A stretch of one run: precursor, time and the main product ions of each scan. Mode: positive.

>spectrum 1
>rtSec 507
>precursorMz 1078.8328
m/e | Relative
--- | ---
173.1527 | 100
1063.7915 | 88
331.1890 | 62
101.0954 | 52
335.8874 | 52
361.2802 | 52
365.3121 | 52
176.0672 | 50
800.9124 | 50
249.1728 | 48
272.2087 | 48
285.9310 | 45
292.2182 | 45
299.8944 | 45
348.2900 | 45
405.3077 | 45
463.2375 | 45
597.4565 | 45

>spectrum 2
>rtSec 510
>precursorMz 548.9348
m/e | Relative
--- | ---
539.9120 | 100
540.4174 | 94
548.9285 | 72
173.1536 | 32
540.9177 | 30
115.1117 | 29
542.3915 | 27
269.7192 | 18
231.1949 | 17
542.8928 | 16
233.1714 | 15
117.0919 | 13
330.2434 | 11
270.2226 | 10
175.1346 | 10
298.7397 | 10
243.1743 | 9
272.1982 | 8

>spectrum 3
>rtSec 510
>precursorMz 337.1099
m/e | Relative
--- | ---
179.1806 | 100
335.1825 | 96
322.3270 | 83
149.1316 | 79
239.0532 | 79
334.2899 | 79
299.2942 | 71
321.3086 | 58

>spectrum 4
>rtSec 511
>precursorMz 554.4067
m/e | Relative
--- | ---
551.4053 | 100
550.9005 | 44
551.9037 | 38
173.1558 | 26
552.4010 | 18
243.1770 | 13
543.3938 | 12
542.3917 | 12
224.0588 | 11
542.8935 | 10
551.3331 | 9
185.1359 | 8
359.2693 | 8
508.8494 | 8
552.0418 | 8
117.0930 | 8
272.1926 | 8
380.3835 | 8

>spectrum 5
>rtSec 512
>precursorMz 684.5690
m/e | Relative
--- | ---
684.5613 | 100
667.5330 | 37
283.2692 | 9
415.2479 | 9
175.1321 | 9
341.3455 | 8
664.5294 | 8
229.1375 | 8
668.5540 | 8
681.9808 | 8
639.5481 | 7
133.0884 | 7
141.1139 | 7
227.1225 | 7
307.2592 | 7
325.1174 | 7
175.0769 | 7
230.2493 | 7

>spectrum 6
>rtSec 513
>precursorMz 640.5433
m/e | Relative
--- | ---
640.5368 | 100
623.5115 | 70
371.2224 | 19
133.0860 | 19
341.3404 | 15
624.5159 | 12
535.4575 | 9
625.5176 | 9
214.1565 | 9
117.0946 | 8
189.1572 | 8
388.7579 | 8
602.7559 | 8
537.3618 | 8
134.0900 | 7
265.1569 | 7
279.2272 | 7
297.3066 | 7

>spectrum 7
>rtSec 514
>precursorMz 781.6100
m/e | Relative
--- | ---
781.6018 | 100
117.0919 | 55
101.0975 | 25
774.5944 | 25
115.1128 | 20
337.1173 | 20
369.2712 | 20
310.2599 | 19
371.2567 | 19
736.7540 | 19
738.2388 | 19
548.4236 | 18
139.0736 | 18
231.1956 | 18
262.2512 | 18
339.2189 | 18
779.5917 | 18
158.1326 | 17

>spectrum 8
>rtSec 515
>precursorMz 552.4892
m/e | Relative
--- | ---
535.4554 | 100
552.4822 | 47
536.4591 | 32
283.1758 | 31
341.3380 | 17
173.1555 | 16
177.1169 | 15
214.1506 | 15
161.1192 | 12
533.4638 | 11
264.9983 | 11
536.9839 | 11
186.1207 | 10
221.1378 | 10
297.2494 | 10
453.9904 | 10
542.3831 | 10
136.9552 | 9

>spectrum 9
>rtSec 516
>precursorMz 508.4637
m/e | Relative
--- | ---
491.4312 | 100
492.4348 | 29
239.1488 | 21
133.0855 | 19
493.4397 | 11
177.1124 | 5
212.2577 | 5
508.4569 | 5
221.1426 | 4
293.9199 | 4
381.3296 | 4

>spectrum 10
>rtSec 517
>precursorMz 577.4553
m/e | Relative
--- | ---
568.9307 | 100
569.4376 | 80
571.9109 | 46
173.1528 | 32
569.9357 | 28
571.4091 | 25
231.2002 | 24
269.7179 | 21
175.1336 | 17
233.1793 | 14
298.7361 | 13
117.0885 | 12
308.2458 | 12
429.2802 | 12
291.2182 | 12
115.1129 | 11
359.7514 | 10
405.3234 | 9

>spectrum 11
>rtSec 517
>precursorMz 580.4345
m/e | Relative
--- | ---
577.9492 | 100
577.4478 | 73
569.4324 | 61
578.4576 | 40
231.1941 | 40
568.9382 | 38
243.1744 | 27
173.1549 | 25
569.9445 | 19
269.7199 | 17
301.2199 | 17
298.7373 | 16
571.4085 | 13
301.7393 | 11
307.1891 | 11
571.9222 | 11
571.5316 | 11
443.8301 | 10

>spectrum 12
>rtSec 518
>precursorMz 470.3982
m/e | Relative
--- | ---
135.0816 | 100
213.2118 | 95
425.3052 | 91
454.3418 | 91
241.1109 | 86

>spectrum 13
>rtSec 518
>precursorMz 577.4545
m/e | Relative
--- | ---
577.4478 | 100
568.9362 | 54
569.4354 | 26
173.1542 | 24
569.9386 | 20
571.4130 | 19
571.9109 | 14
115.1118 | 10
327.7600 | 9
231.1935 | 9
269.7216 | 8
117.0907 | 7
299.2433 | 7
298.7401 | 6
243.1730 | 5
175.1317 | 5
233.1804 | 5
357.7777 | 5

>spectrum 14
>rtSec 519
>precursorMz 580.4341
m/e | Relative
--- | ---
580.4265 | 100
577.9489 | 90
577.4493 | 84
578.4502 | 50
569.4381 | 41
568.9338 | 38
173.1536 | 35
569.9340 | 26
571.4132 | 25
115.1109 | 18
269.7206 | 16
233.1720 | 15
117.0918 | 13
571.9133 | 12
272.1977 | 11
301.2191 | 11
298.7381 | 9
175.1315 | 9

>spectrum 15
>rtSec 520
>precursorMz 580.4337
m/e | Relative
--- | ---
580.4266 | 100
577.9498 | 70
577.4474 | 67
578.4509 | 54
569.4355 | 38
568.9347 | 35
173.1533 | 28
571.4131 | 21
569.9382 | 20
115.1112 | 14
571.9114 | 14
269.7200 | 13
231.1950 | 12
298.7386 | 10
175.1317 | 9
301.2169 | 9
117.0907 | 9
233.1754 | 9

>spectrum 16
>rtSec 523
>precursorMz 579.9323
m/e | Relative
--- | ---
579.9266 | 100
577.4482 | 59
577.9481 | 55
569.4369 | 34
568.9335 | 30
173.1528 | 17
571.4109 | 16
571.9139 | 13
115.1122 | 11
231.1944 | 10
569.9393 | 10
269.7185 | 8
570.4326 | 5
233.1749 | 5
298.7409 | 5
289.2377 | 4
347.2809 | 4
241.1997 | 4

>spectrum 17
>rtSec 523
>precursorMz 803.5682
m/e | Relative
--- | ---
141.1137 | 100
803.5607 | 35
112.0873 | 27
495.2629 | 18
439.1964 | 18
142.1172 | 16
383.1321 | 10
440.2059 | 10
733.4955 | 9
142.0975 | 9
175.1318 | 9
331.2070 | 9
124.0938 | 8
329.2633 | 8
794.5781 | 8
184.0783 | 8
506.4208 | 8
98.0719 | 7

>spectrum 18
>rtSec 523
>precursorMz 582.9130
m/e | Relative
--- | ---
580.4263 | 100
579.9237 | 85
580.9247 | 45
571.4084 | 25
571.9058 | 24
214.1569 | 21
173.1543 | 13
243.1737 | 13
115.1147 | 8
241.1179 | 6
231.1951 | 6
301.2137 | 6
244.1767 | 5
578.8694 | 5
99.0054 | 5
272.1996 | 5
330.7430 | 5
360.2558 | 5

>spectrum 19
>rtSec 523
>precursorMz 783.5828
m/e | Relative
--- | ---
780.5919 | 100
781.0980 | 77
783.5765 | 75
781.5969 | 44
173.1549 | 14
115.1125 | 11
233.1766 | 9
772.0745 | 9
115.0772 | 8
447.3005 | 6
117.0908 | 6
175.1349 | 6
298.7565 | 5
385.8034 | 5
118.0932 | 5
176.1357 | 5
707.2608 | 5
676.6061 | 4

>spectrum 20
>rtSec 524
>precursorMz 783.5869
m/e | Relative
--- | ---
781.0961 | 100
780.5919 | 91
781.5959 | 71
173.1530 | 42
115.1115 | 16
231.1926 | 12
365.1342 | 9
774.0942 | 9
174.1572 | 8
780.7018 | 8
774.6032 | 7
706.9650 | 6
107.9649 | 5
117.0906 | 5
780.9129 | 5
97.1046 | 5
175.1343 | 5
271.2124 | 5

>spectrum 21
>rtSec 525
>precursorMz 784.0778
m/e | Relative
--- | ---
780.5944 | 100
781.0967 | 94
781.5968 | 93
784.0735 | 55
782.0969 | 24
115.1122 | 19
173.1539 | 16
773.5791 | 14
174.1556 | 13
175.1313 | 11
118.0947 | 11
233.1711 | 9
255.1555 | 9
429.2840 | 7
484.8581 | 7
117.0919 | 7
772.5677 | 7
319.7692 | 7

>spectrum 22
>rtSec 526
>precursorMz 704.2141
m/e | Relative
--- | ---
663.4529 | 100
439.2042 | 75
383.1407 | 66
327.0801 | 39
495.2645 | 35
371.0992 | 14
440.2014 | 12
299.0649 | 9
664.4544 | 9
701.4102 | 9
251.0405 | 7
607.3848 | 6
496.2754 | 6
551.3269 | 6
300.0564 | 6
365.1372 | 5
285.0085 | 5
447.1145 | 5

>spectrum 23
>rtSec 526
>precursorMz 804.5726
m/e | Relative
--- | ---
141.1142 | 100
804.5671 | 29
495.2704 | 23
112.0879 | 19
496.2691 | 19
733.5076 | 18
142.1181 | 16
551.3259 | 16
142.0977 | 14
439.2029 | 12
552.3341 | 11
735.5295 | 9
98.0720 | 9
121.0368 | 8
802.5937 | 8
114.0919 | 7
113.0918 | 7
121.1002 | 7

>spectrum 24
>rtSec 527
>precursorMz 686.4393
m/e | Relative
--- | ---
686.4382 | 100
665.4586 | 25
666.4677 | 17
684.6294 | 11
142.1049 | 11
159.1115 | 10
163.1035 | 10
385.1516 | 10
440.2083 | 10
219.2074 | 10
243.9438 | 10
517.8350 | 10
241.0768 | 9
383.1385 | 9
462.9464 | 9
195.0066 | 9
485.3701 | 9
184.9857 | 8

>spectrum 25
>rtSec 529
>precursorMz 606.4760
m/e | Relative
--- | ---
597.9499 | 100
598.4531 | 52
173.1542 | 36
598.9625 | 30
117.0914 | 25
600.4310 | 24
175.1333 | 24
599.4604 | 22
231.1960 | 22
309.2264 | 21
600.9226 | 19
233.1727 | 18
529.4070 | 18
97.1036 | 18
116.1139 | 16
93.0733 | 15
101.0954 | 15
364.7878 | 15

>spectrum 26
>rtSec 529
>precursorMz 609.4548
m/e | Relative
--- | ---
609.4468 | 100
606.9680 | 94
606.4673 | 83
607.4702 | 41
598.4563 | 35
173.1532 | 21
597.9577 | 20
118.0953 | 19
600.9332 | 18
598.9568 | 18
231.2006 | 15
349.2589 | 12
529.4097 | 11
174.1554 | 10
600.4390 | 10
599.4510 | 10
371.2457 | 8
487.3368 | 8

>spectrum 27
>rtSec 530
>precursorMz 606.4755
m/e | Relative
--- | ---
606.4688 | 100
597.9557 | 23
598.4546 | 15
173.1519 | 9
115.1128 | 9
231.1950 | 8
598.9507 | 7
298.7400 | 5
600.9387 | 5
117.0900 | 5
233.1729 | 5
600.4297 | 5
175.1299 | 4
604.3744 | 4
601.4370 | 4
299.2425 | 4
599.4568 | 3
269.7208 | 3

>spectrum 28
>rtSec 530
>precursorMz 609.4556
m/e | Relative
--- | ---
606.9719 | 100
609.4476 | 97
607.4720 | 55
606.4716 | 50
598.4564 | 24
597.9565 | 22
173.1528 | 17
600.4296 | 14
115.1128 | 12
231.1919 | 12
233.1787 | 10
598.9553 | 10
600.9383 | 10
269.7217 | 8
301.2161 | 7
214.1509 | 6
601.4426 | 6
298.7372 | 6

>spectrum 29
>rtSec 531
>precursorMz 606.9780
m/e | Relative
--- | ---
606.9714 | 100
597.9559 | 54
173.1534 | 27
598.4555 | 25
115.1115 | 22
598.9590 | 14
117.0899 | 11
600.9390 | 8
599.4625 | 7
600.4295 | 6
298.7429 | 6
269.7198 | 5
327.7575 | 5
289.2404 | 5
231.1947 | 4
371.2400 | 4
601.4407 | 4
175.1334 | 4

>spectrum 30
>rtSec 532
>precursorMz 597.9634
m/e | Relative
--- | ---
173.1542 | 100
231.1962 | 90
233.1767 | 53
298.7402 | 52
269.7201 | 49
214.1560 | 47
117.0907 | 42
115.1113 | 42
241.2005 | 42
175.1317 | 30
243.1714 | 30
328.2645 | 29
299.7399 | 27
159.1367 | 27
290.2285 | 26
356.7818 | 24
463.3662 | 24
176.1359 | 22

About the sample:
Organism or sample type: Homo sapiens
Acquired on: maXis
Study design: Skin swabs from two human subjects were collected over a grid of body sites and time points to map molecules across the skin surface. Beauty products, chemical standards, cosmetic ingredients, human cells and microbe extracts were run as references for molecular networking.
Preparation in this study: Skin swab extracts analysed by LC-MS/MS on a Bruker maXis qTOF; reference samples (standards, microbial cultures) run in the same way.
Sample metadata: material: skin swab
Dataset: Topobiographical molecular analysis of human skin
